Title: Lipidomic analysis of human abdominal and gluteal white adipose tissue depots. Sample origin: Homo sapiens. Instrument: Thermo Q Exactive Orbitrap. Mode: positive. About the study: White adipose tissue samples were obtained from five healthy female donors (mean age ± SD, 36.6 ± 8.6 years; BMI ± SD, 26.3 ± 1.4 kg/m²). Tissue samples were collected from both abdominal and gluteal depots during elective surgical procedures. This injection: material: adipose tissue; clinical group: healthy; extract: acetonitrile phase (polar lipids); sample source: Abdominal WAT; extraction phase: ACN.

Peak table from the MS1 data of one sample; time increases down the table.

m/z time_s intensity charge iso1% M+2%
376.3190 198 2.1e6 - - -
399.3951 198 1.4e6 1 26 -
529.4000 201 3.2e7 1 29 5
526.4321 201 3.3e6 1 29 6
528.3940 201 2.1e6 - - -
551.3819 201 1.2e6 1 29 -
336.3110 201 7.4e5 - - -
352.3210 203 1.2e7 1 22 -
482.4055 203 4.4e6 1 30 5
374.3030 203 4.3e6 1 24 -
522.3560 203 3.4e6 1 28 -
733.3824 203 3.0e6 1 51 -
397.3789 203 2.6e6 1 26 -
319.2845 203 8.4e5 - - -
430.3895 203 6.7e5 - - -
712.4543 206 3.4e7 1 47 -
307.1289 206 1.3e7 1 17 -
714.4046 206 8.0e6 1 43 -
717.4090 206 7.1e6 1 45 -
529.2550 206 7.0e6 1 35 -
259.1692 206 3.8e6 1 22 -
740.4834 206 3.5e6 1 44 -
714.3854 206 3.1e6 - - -
756.5210 206 1.2e6 1 35 -
719.3712 206 9.5e5 - - -
741.4040 206 9.0e5 1 68 -
804.4023 206 8.2e5 - - -
719.4770 206 8.2e5 - - -
714.4697 209 1.1e9 1 45 11
719.4237 209 1.5e8 1 45 11
742.4997 209 1.3e8 1 49 13
735.3976 209 6.1e7 1 44 14
473.1923 209 1.5e7 1 26 5
728.4837 209 9.9e6 1 44 13
585.3177 209 5.1e6 1 40 -
487.3526 209 1.7e6 1 29 -
275.2582 209 1.2e6 - - -
325.1393 209 8.9e5 - - -
787.4107 209 8.8e5 - - -
755.4951 209 8.7e5 - - -
